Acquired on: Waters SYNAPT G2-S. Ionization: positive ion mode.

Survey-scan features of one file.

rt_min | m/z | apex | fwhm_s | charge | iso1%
10.83 | 368.425 | 3.6e2 | 92 | - | -
10.83 | 138.092 | 3.5e2 | 84 | - | -
10.83 | 191.118 | 3.4e2 | 69 | - | -
10.83 | 682.787 | 3.4e2 | 36 | - | -
10.91 | 125.071 | 6.0e2 | 139 | - | -
10.91 | 245.139 | 5.9e2 | 36 | - | -
10.91 | 356.194 | 3.9e2 | 56 | - | -
10.91 | 808.742 | 3.2e2 | 116 | - | -
10.91 | 498.901 | 3.2e2 | 40 | - | -
10.91 | 277.106 | 3.0e2 | 71 | - | -
10.91 | 175.124 | 3.0e2 | 36 | - | -
10.91 | 480.833 | 2.7e2 | 28 | - | -
10.91 | 145.986 | 2.3e2 | 48 | - | -
10.91 | 231.085 | 2.3e2 | 31 | - | -
10.96 | 441.297 | 2.5e3 | 20 | 1 | 25
10.96 | 139.123 | 6.1e2 | 161 | - | -
10.96 | 215.088 | 5.1e2 | 41 | - | -
10.96 | 318.122 | 3.7e2 | 79 | - | -
10.96 | 207.124 | 3.2e2 | 79 | - | -
10.96 | 461.141 | 2.9e2 | 31 | - | -
10.96 | 169.133 | 2.3e2 | 28 | - | -
11.02 | 593.217 | 3.4e2 | 61 | - | -
11.02 | 161.108 | 3.3e2 | 171 | - | -
11.02 | 184.111 | 2.8e2 | 33 | - | -
11.02 | 345.186 | 2.7e2 | 56 | - | -
11.02 | 214.112 | 2.6e2 | 59 | - | -
11.02 | 559.090 | 2.5e2 | 41 | - | -
11.02 | 724.784 | 2.4e2 | 36 | - | -
11.02 | 219.124 | 2.0e2 | 28 | - | -
11.10 | 175.132 | 6.0e2 | 92 | - | -
11.10 | 174.082 | 5.0e2 | 48 | - | -
11.10 | 216.838 | 3.2e2 | 28 | - | -
11.10 | 352.103 | 3.1e2 | 44 | - | -
11.10 | 380.900 | 2.3e2 | 23 | - | -
11.16 | 367.150 | 5.4e2 | 28 | - | -
11.16 | 350.254 | 3.8e2 | 75 | - | -
11.16 | 399.101 | 3.2e2 | 21 | - | -
11.16 | 181.115 | 2.6e2 | 28 | - | -
11.16 | 438.856 | 2.5e2 | 112 | - | -
11.16 | 349.124 | 1.6e2 | 31 | - | -
11.24 | 834.739 | 4.7e2 | 56 | - | -
11.24 | 608.943 | 4.4e2 | 16 | - | -
11.24 | 698.767 | 4.3e2 | 36 | - | -
11.24 | 274.172 | 4.0e2 | 36 | - | -
11.24 | 164.107 | 3.6e2 | 79 | - | -
11.24 | 681.268 | 3.1e2 | 108 | - | -
11.24 | 208.144 | 2.9e2 | 56 | - | -
11.24 | 172.153 | 2.8e2 | 95 | - | -
11.24 | 188.116 | 2.7e2 | 24 | - | -
11.24 | 106.066 | 1.9e2 | 28 | - | -
11.29 | 167.080 | 3.8e2 | 171 | - | -
11.29 | 192.138 | 2.8e2 | 28 | - | -
11.29 | 143.960 | 2.5e2 | 80 | - | -
11.29 | 313.212 | 2.0e2 | 48 | - | -
11.29 | 661.274 | 2.0e2 | 36 | - | -
11.37 | 230.143 | 1.1e3 | 151 | - | -
11.37 | 187.095 | 5.2e2 | 132 | - | -
11.37 | 383.124 | 5.1e2 | 31 | - | -
11.37 | 562.797 | 4.1e2 | 51 | - | -
11.37 | 172.112 | 3.2e2 | 28 | - | -
11.37 | 136.049 | 2.8e2 | 52 | - | -
11.43 | 452.835 | 6.1e2 | 36 | - | -
11.43 | 167.118 | 5.2e2 | 115 | - | -
11.43 | 305.154 | 4.1e2 | 84 | - | -
11.43 | 533.215 | 3.6e2 | 23 | - | -
11.43 | 120.081 | 2.8e2 | 44 | - | -
11.43 | 126.066 | 2.3e2 | 33 | - | -
11.49 | 135.092 | 3.7e2 | 120 | - | -
11.49 | 509.200 | 3.2e2 | 112 | - | -
11.49 | 766.763 | 3.2e2 | 56 | - | -
11.49 | 308.208 | 3.1e2 | 72 | - | -
11.49 | 166.113 | 2.7e2 | 39 | - | -
11.49 | 152.107 | 1.8e2 | 31 | - | -
11.56 | 381.109 | 6.5e2 | 95 | - | -
11.56 | 557.096 | 5.1e2 | 36 | - | -
11.56 | 396.870 | 4.2e2 | 48 | - | -
11.56 | 245.137 | 4.1e2 | 48 | - | -
11.56 | 505.168 | 3.7e2 | 131 | - | -
11.56 | 341.269 | 2.9e2 | 43 | - | -
11.56 | 139.914 | 2.2e2 | 28 | - | -
11.56 | 325.271 | 2.1e2 | 48 | - | -
11.56 | 156.081 | 1.8e2 | 35 | - | -
11.62 | 780.152 | 8.6e2 | 20 | - | -
11.62 | 781.148 | 7.5e2 | 16 | - | -
11.62 | 303.104 | 5.5e2 | 224 | - | -
11.62 | 485.302 | 5.4e2 | 24 | - | -
11.62 | 227.126 | 4.6e2 | 56 | - | -
11.62 | 818.775 | 4.3e2 | 69 | - | -
11.62 | 126.111 | 3.7e2 | 108 | - | -
11.62 | 572.833 | 2.6e2 | 128 | - | -
11.62 | 831.683 | 1.8e2 | 28 | - | -
11.70 | 333.094 | 1.3e3 | 196 | - | -
11.70 | 779.149 | 1.0e3 | 21 | - | -
11.70 | 152.119 | 6.9e2 | 232 | - | -
11.70 | 758.219 | 6.3e2 | 23 | - | -
11.70 | 759.219 | 6.0e2 | 24 | - | -
11.70 | 144.081 | 5.5e2 | 165 | - | -
11.70 | 760.224 | 4.8e2 | 16 | - | -
11.70 | 182.191 | 3.8e2 | 184 | - | -
11.70 | 207.109 | 3.5e2 | 41 | - | -
11.70 | 782.731 | 3.5e2 | 56 | - | -
11.70 | 192.150 | 3.1e2 | 91 | - | -
11.70 | 343.174 | 2.9e2 | 41 | - | -
11.70 | 549.194 | 2.8e2 | 84 | - | -
11.70 | 470.803 | 2.7e2 | 28 | - | -
11.70 | 169.135 | 2.6e2 | 39 | - | -
11.70 | 360.363 | 2.5e2 | 36 | - | -
11.70 | 122.072 | 1.7e2 | 16 | - | -
11.76 | 375.214 | 2.3e3 | 239 | - | -
11.76 | 357.146 | 7.8e2 | 36 | - | -
11.76 | 373.121 | 6.5e2 | 51 | - | -
11.76 | 178.134 | 5.0e2 | 200 | - | -
11.76 | 389.094 | 3.9e2 | 31 | - | -
11.76 | 598.827 | 3.0e2 | 36 | - | -
11.76 | 558.096 | 2.6e2 | 39 | - | -
11.76 | 228.235 | 2.3e2 | 24 | - | -
11.84 | 135.003 | 4.1e2 | 104 | - | -
11.84 | 192.114 | 4.0e2 | 89 | - | -
11.84 | 353.212 | 3.1e2 | 24 | - | -
11.84 | 232.171 | 2.8e2 | 44 | - | -
11.84 | 798.703 | 2.6e2 | 28 | - | -
11.84 | 674.764 | 2.5e2 | 61 | - | -
11.84 | 155.118 | 2.4e2 | 48 | - | -
11.84 | 200.184 | 2.4e2 | 48 | - | -
11.84 | 181.094 | 2.3e2 | 33 | - | -
11.84 | 328.885 | 2.2e2 | 41 | - | -
11.84 | 359.205 | 1.8e2 | 31 | - | -
11.89 | 123.092 | 1.7e3 | 239 | - | -
11.89 | 400.217 | 4.4e2 | 44 | - | -
11.89 | 317.049 | 3.3e2 | 60 | - | -
11.89 | 461.141 | 3.0e2 | 67 | - | -
11.89 | 174.090 | 3.0e2 | 71 | - | -
11.89 | 121.077 | 2.8e2 | 76 | - | -
11.89 | 402.817 | 2.5e2 | 33 | - | -
11.89 | 302.078 | 2.5e2 | 72 | - | -
11.89 | 167.091 | 2.3e2 | 48 | - | -
11.95 | 355.285 | 5.8e2 | 31 | - | -
11.95 | 240.004 | 3.6e2 | 60 | - | -
11.95 | 100.958 | 3.5e2 | 116 | - | -
11.95 | 138.055 | 3.3e2 | 35 | - | -
11.95 | 593.222 | 3.2e2 | 31 | - | -
11.95 | 162.113 | 3.1e2 | 71 | - | -
11.95 | 371.127 | 3.0e2 | 24 | - | -
11.95 | 407.130 | 2.8e2 | 48 | - | -
11.95 | 149.071 | 2.2e2 | 20 | - | -
11.95 | 111.068 | 1.9e2 | 23 | - | -
11.95 | 663.457 | 1.8e2 | 16 | - | -
12.03 | 271.152 | 9.9e2 | 239 | - | -
12.03 | 280.099 | 5.0e2 | 96 | - | -
12.03 | 318.124 | 4.6e2 | 127 | - | -
12.03 | 249.048 | 4.0e2 | 80 | - | -
12.03 | 588.808 | 3.6e2 | 48 | - | -
12.03 | 356.190 | 3.3e2 | 28 | - | -
12.03 | 273.134 | 2.5e2 | 41 | - | -
12.03 | 178.159 | 2.2e2 | 36 | - | -
12.03 | 192.911 | 1.9e2 | 59 | - | -
12.09 | 247.167 | 4.7e2 | 52 | - | -
12.09 | 766.753 | 4.5e2 | 69 | - | -
12.09 | 426.819 | 3.8e2 | 36 | - | -
12.09 | 174.105 | 3.6e2 | 41 | - | -
12.09 | 184.111 | 3.2e2 | 87 | - | -
12.09 | 113.072 | 2.5e2 | 28 | - | -
12.09 | 366.242 | 2.5e2 | 28 | - | -
12.09 | 646.756 | 2.3e2 | 60 | - | -
12.09 | 274.099 | 2.2e2 | 20 | - | -
12.09 | 817.674 | 2.0e2 | 56 | - | -
12.17 | 292.072 | 5.2e2 | 51 | - | -
12.17 | 153.114 | 4.9e2 | 87 | - | -
12.17 | 761.565 | 4.4e2 | 52 | 1 | 76
12.17 | 166.109 | 4.0e2 | 91 | - | -
12.17 | 126.086 | 3.6e2 | 43 | - | -
12.17 | 127.087 | 3.4e2 | 48 | - | -
12.17 | 719.514 | 3.1e2 | 20 | - | -
12.17 | 164.107 | 3.1e2 | 20 | - | -
12.17 | 100.076 | 3.0e2 | 36 | - | -
12.17 | 199.124 | 2.6e2 | 20 | - | -
12.17 | 290.848 | 2.5e2 | 39 | - | -
12.17 | 395.878 | 2.4e2 | 56 | - | -
12.17 | 533.220 | 2.4e2 | 31 | - | -
12.22 | 162.103 | 1.0e3 | 107 | - | -
12.22 | 150.128 | 4.7e2 | 151 | - | -
12.22 | 150.977 | 4.2e2 | 77 | - | -
12.22 | 195.123 | 3.8e2 | 179 | - | -
12.22 | 277.106 | 3.5e2 | 56 | - | -
12.22 | 719.526 | 3.0e2 | 24 | - | -
12.22 | 846.696 | 2.9e2 | 36 | - | -
12.22 | 124.076 | 2.6e2 | 23 | - | -
12.22 | 373.124 | 2.6e2 | 40 | - | -
12.22 | 251.045 | 2.5e2 | 24 | - | -
12.30 | 311.255 | 5.8e2 | 132 | - | -
12.30 | 164.144 | 3.4e2 | 76 | - | -
12.30 | 166.951 | 3.1e2 | 71 | - | -
12.30 | 329.192 | 3.1e2 | 71 | - | -
12.30 | 789.596 | 2.6e2 | 43 | - | -
12.36 | 174.128 | 1.2e3 | 209 | - | -
12.36 | 520.816 | 3.9e2 | 36 | - | -
12.36 | 435.167 | 3.5e2 | 51 | - | -
12.36 | 445.170 | 3.1e2 | 88 | - | -
12.36 | 181.109 | 3.0e2 | 67 | - | -
12.36 | 258.279 | 2.8e2 | 56 | - | -
12.42 | 332.332 | 7.0e2 | 61 | - | -
12.42 | 245.135 | 3.1e2 | 76 | - | -
12.42 | 123.941 | 3.1e2 | 39 | - | -
12.42 | 817.663 | 2.7e2 | 56 | - | -
12.49 | 139.098 | 5.5e2 | 128 | - | -
12.49 | 151.087 | 5.5e2 | 104 | - | -
12.49 | 168.114 | 3.7e2 | 99 | - | -
12.49 | 756.728 | 3.1e2 | 135 | - | -
12.49 | 808.738 | 3.0e2 | 33 | - | -
12.49 | 714.741 | 2.8e2 | 20 | - | -
12.49 | 231.099 | 2.5e2 | 61 | - | -
12.49 | 577.245 | 2.0e2 | 43 | - | -
12.55 | 250.868 | 7.0e2 | 64 | - | -
12.55 | 144.082 | 6.8e2 | 72 | - | -
12.55 | 571.320 | 4.1e2 | 31 | - | -
12.55 | 175.099 | 3.7e2 | 84 | - | -
12.55 | 156.043 | 3.3e2 | 64 | - | -
12.55 | 165.049 | 3.2e2 | 120 | - | -
12.55 | 282.280 | 2.9e2 | 76 | - | -
12.55 | 126.103 | 2.3e2 | 36 | - | -
12.63 | 230.248 | 6.9e2 | 240 | - | -
12.63 | 786.383 | 4.5e2 | 31 | - | -
12.63 | 304.299 | 4.3e2 | 40 | - | -
12.63 | 366.241 | 4.2e2 | 44 | - | -
12.63 | 305.157 | 4.0e2 | 84 | - | -
12.63 | 576.644 | 3.5e2 | 16 | - | -
12.63 | 240.003 | 2.9e2 | 69 | - | -
12.63 | 604.346 | 2.9e2 | 25 | - | -
12.63 | 510.783 | 2.7e2 | 44 | - | -
12.63 | 200.862 | 2.7e2 | 41 | - | -
12.69 | 138.103 | 1.3e3 | 227 | - | -
12.69 | 151.123 | 6.4e2 | 36 | - | -
12.69 | 400.818 | 4.4e2 | 115 | - | -
12.69 | 203.130 | 4.1e2 | 60 | - | -
12.69 | 356.193 | 3.5e2 | 33 | - | -
12.69 | 591.319 | 3.2e2 | 25 | - | -
12.69 | 216.838 | 3.2e2 | 59 | - | -
12.69 | 705.419 | 3.1e2 | 25 | - | -
12.69 | 551.320 | 2.7e2 | 36 | - | -
12.69 | 421.318 | 2.3e2 | 28 | - | -
12.69 | 237.171 | 2.2e2 | 28 | - | -
12.77 | 150.103 | 1.0e3 | 224 | - | -
12.77 | 289.068 | 9.2e2 | 136 | - | -
12.77 | 301.162 | 7.9e2 | 104 | - | -
12.77 | 582.867 | 6.4e2 | 28 | - | -
12.77 | 713.406 | 6.4e2 | 20 | - | -
12.77 | 180.114 | 5.8e2 | 63 | - | -
12.77 | 630.780 | 5.4e2 | 56 | - | -
12.77 | 527.291 | 5.2e2 | 23 | - | -
12.77 | 220.112 | 4.9e2 | 104 | - | -
12.77 | 193.132 | 4.8e2 | 124 | - | -
12.77 | 757.431 | 4.6e2 | 31 | - | -
12.77 | 808.401 | 4.0e2 | 20 | - | -
12.77 | 285.131 | 4.0e2 | 100 | - | -
12.77 | 155.154 | 3.8e2 | 76 | - | -
12.77 | 735.924 | 3.8e2 | 20 | - | -
12.77 | 177.139 | 3.4e2 | 43 | - | -
12.77 | 720.857 | 3.4e2 | 20 | - | -
12.77 | 750.343 | 3.4e2 | 20 | - | -
12.77 | 801.348 | 3.0e2 | 28 | - | -
12.77 | 334.099 | 2.7e2 | 92 | - | -
12.77 | 794.370 | 2.6e2 | 15 | - | -
12.77 | 557.309 | 2.6e2 | 20 | - | -
12.77 | 368.424 | 2.5e2 | 33 | - | -
12.77 | 214.112 | 2.4e2 | 25 | - | -
12.77 | 261.073 | 2.3e2 | 103 | - | -
12.82 | 125.108 | 2.5e3 | 227 | - | -
12.82 | 273.167 | 2.0e3 | 239 | - | -
12.82 | 647.365 | 7.5e2 | 23 | - | -
12.82 | 103.076 | 5.6e2 | 92 | - | -
12.82 | 229.106 | 4.3e2 | 48 | - | -
12.82 | 537.300 | 4.2e2 | 40 | - | -
12.82 | 471.265 | 4.2e2 | 23 | - | -
12.82 | 167.080 | 4.1e2 | 43 | - | -
12.82 | 347.130 | 4.0e2 | 68 | - | -
12.82 | 691.393 | 3.2e2 | 31 | - | -
12.82 | 312.165 | 2.8e2 | 80 | - | -
12.88 | 354.285 | 1.3e3 | 52 | - | -
12.88 | 137.108 | 1.0e3 | 199 | - | -
12.88 | 175.133 | 7.4e2 | 56 | - | -
12.88 | 239.089 | 4.4e2 | 68 | - | -
12.88 | 581.332 | 4.0e2 | 15 | - | -
12.88 | 728.338 | 3.9e2 | 16 | - | -
12.88 | 603.845 | 3.6e2 | 16 | - | -
12.88 | 750.854 | 3.0e2 | 31 | - | -
12.96 | 179.064 | 1.3e3 | 248 | - | -
12.96 | 122.097 | 1.2e3 | 227 | - | -
12.96 | 175.124 | 4.2e2 | 56 | - | -
12.96 | 817.318 | 4.1e2 | 28 | - | -
12.96 | 376.259 | 3.9e2 | 36 | - | -
12.96 | 259.153 | 3.6e2 | 184 | - | -
12.96 | 499.152 | 3.4e2 | 25 | - | -
12.96 | 845.370 | 3.3e2 | 25 | - | -
12.96 | 402.358 | 3.3e2 | 104 | - | -
12.96 | 603.341 | 2.7e2 | 20 | - | -
13.02 | 483.179 | 7.2e2 | 28 | - | -
13.02 | 243.120 | 6.8e2 | 48 | - | -
13.02 | 331.209 | 6.0e2 | 48 | - | -
13.02 | 130.065 | 5.4e2 | 68 | - | -
13.02 | 216.129 | 4.8e2 | 44 | - | -
13.02 | 338.283 | 4.5e2 | 41 | - | -
13.02 | 493.278 | 4.5e2 | 16 | - | -
13.02 | 333.153 | 3.6e2 | 35 | - | -
13.02 | 550.627 | 3.1e2 | 32 | - | -
13.02 | 415.151 | 2.7e2 | 20 | - | -
13.02 | 435.163 | 2.6e2 | 16 | - | -
13.10 | 111.092 | 1.1e3 | 227 | - | -
13.10 | 109.076 | 9.5e2 | 112 | - | -
13.10 | 611.182 | 5.8e2 | 48 | - | -
13.10 | 467.205 | 5.6e2 | 25 | - | -
13.10 | 133.077 | 4.0e2 | 25 | - | -
13.10 | 221.163 | 3.6e2 | 20 | - | -
13.10 | 327.902 | 2.5e2 | 21 | - | -
13.10 | 274.165 | 2.4e2 | 21 | - | -
13.15 | 125.083 | 3.2e3 | 236 | - | -
13.15 | 176.119 | 7.6e2 | 32 | - | -
13.15 | 164.119 | 7.3e2 | 132 | - | -
13.15 | 191.129 | 6.0e2 | 36 | - | -
13.15 | 194.130 | 4.9e2 | 52 | - | -
13.15 | 313.163 | 3.9e2 | 72 | - | -
13.15 | 593.221 | 3.6e2 | 43 | - | -
13.23 | 146.981 | 2.7e3 | 104 | - | -
13.23 | 107.061 | 1.4e3 | 24 | - | -
13.23 | 100.113 | 1.3e3 | 15 | - | -
13.23 | 139.915 | 1.3e3 | 20 | - | -
13.23 | 377.120 | 1.1e3 | 211 | - | -
13.23 | 290.074 | 1.0e3 | 20 | - | -
13.23 | 421.146 | 8.0e2 | 112 | - | -
13.23 | 123.941 | 6.2e2 | 15 | - | -
13.23 | 291.863 | 5.7e2 | 28 | - | -
13.23 | 206.141 | 5.2e2 | 15 | - | -
13.23 | 343.876 | 5.1e2 | 12 | - | -
13.23 | 376.217 | 5.0e2 | 99 | - | -
13.23 | 249.047 | 4.8e2 | 32 | - | -
13.23 | 681.271 | 4.6e2 | 15 | - | -
13.23 | 149.108 | 4.4e2 | 187 | - | -
13.23 | 182.129 | 4.3e2 | 20 | - | -
13.23 | 637.246 | 4.2e2 | 84 | - | -
13.23 | 373.221 | 3.9e2 | 25 | - | -
13.23 | 188.119 | 3.6e2 | 15 | - | -
13.23 | 593.216 | 3.4e2 | 64 | - | -
13.23 | 358.839 | 3.2e2 | 40 | - | -
13.29 | 148.087 | 3.0e3 | 28 | - | -
13.29 | 546.821 | 2.6e3 | 24 | - | -
13.29 | 614.808 | 2.3e3 | 15 | - | -
13.29 | 698.769 | 2.3e3 | 12 | - | -
13.29 | 326.887 | 2.3e3 | 15 | - | -
13.29 | 190.912 | 2.1e3 | 15 | - | -
13.29 | 213.111 | 1.9e3 | 37 | - | -
13.29 | 630.785 | 1.6e3 | 12 | - | -
13.29 | 189.114 | 1.5e3 | 33 | - | -
13.29 | 342.860 | 1.4e3 | 24 | - | -
13.29 | 276.871 | 1.3e3 | 12 | - | -
13.29 | 494.808 | 1.3e3 | 20 | - | -
13.29 | 740.753 | 1.2e3 | 12 | - | -
13.29 | 110.072 | 1.1e3 | 28 | - | -
13.29 | 124.923 | 1.1e3 | 20 | - | -
13.29 | 610.181 | 1.1e3 | 20 | - | -
13.29 | 396.872 | 1.0e3 | 20 | - | -
13.29 | 206.886 | 1.0e3 | 17 | - | -
13.29 | 714.748 | 9.5e2 | 15 | - | -
13.29 | 736.813 | 8.2e2 | 12 | - | -
13.29 | 824.709 | 7.8e2 | 12 | - | -
13.29 | 463.876 | 7.7e2 | 20 | - | -
13.29 | 742.755 | 7.4e2 | 12 | - | -
13.29 | 751.794 | 7.0e2 | 24 | - | -
13.29 | 259.916 | 6.8e2 | 20 | - | -
13.29 | 380.900 | 6.2e2 | 12 | - | -
13.29 | 510.785 | 5.4e2 | 17 | - | -
13.29 | 599.843 | 4.1e2 | 20 | - | -
13.29 | 301.142 | 3.7e2 | 40 | - | -
13.35 | 216.923 | 1.1e3 | 24 | - | -
13.35 | 271.167 | 9.9e2 | 15 | - | -
13.35 | 134.071 | 9.3e2 | 37 | - | -
13.35 | 118.066 | 3.2e2 | 44 | - | -
13.49 | 108.962 | 2.9e3 | 12 | - | -
13.49 | 122.965 | 2.5e3 | 12 | - | -
13.49 | 133.064 | 1.4e3 | 16 | - | -
13.49 | 127.957 | 1.3e3 | 12 | - | -
13.49 | 154.967 | 7.1e2 | 23 | - | -
13.49 | 110.977 | 7.1e2 | 20 | - | -
13.49 | 132.956 | 5.4e2 | 20 | - | -
13.57 | 131.931 | 3.1e3 | 16 | - | -
13.57 | 156.891 | 2.1e3 | 16 | - | -
13.57 | 213.889 | 1.5e3 | 16 | - | -
13.57 | 115.979 | 8.0e2 | 36 | - | -
13.57 | 466.298 | 7.7e2 | 16 | - | -
13.57 | 244.915 | 2.8e2 | 33 | - | -
13.63 | 149.954 | 5.9e2 | 31 | - | -
13.63 | 290.860 | 5.9e2 | 12 | - | -
13.63 | 160.965 | 4.9e2 | 33 | - | -
13.63 | 315.842 | 3.8e2 | 12 | - | -
13.63 | 119.090 | 2.6e2 | 60 | - | -
13.71 | 279.864 | 1.4e3 | 47 | - | -
13.71 | 357.841 | 1.1e3 | 47 | - | -
13.71 | 258.887 | 1.0e3 | 41 | - | -
13.71 | 217.860 | 8.9e2 | 41 | - | -
13.71 | 219.898 | 8.1e2 | 52 | - | -
13.71 | 139.963 | 7.1e2 | 36 | - | -
13.71 | 185.893 | 7.1e2 | 33 | - | -
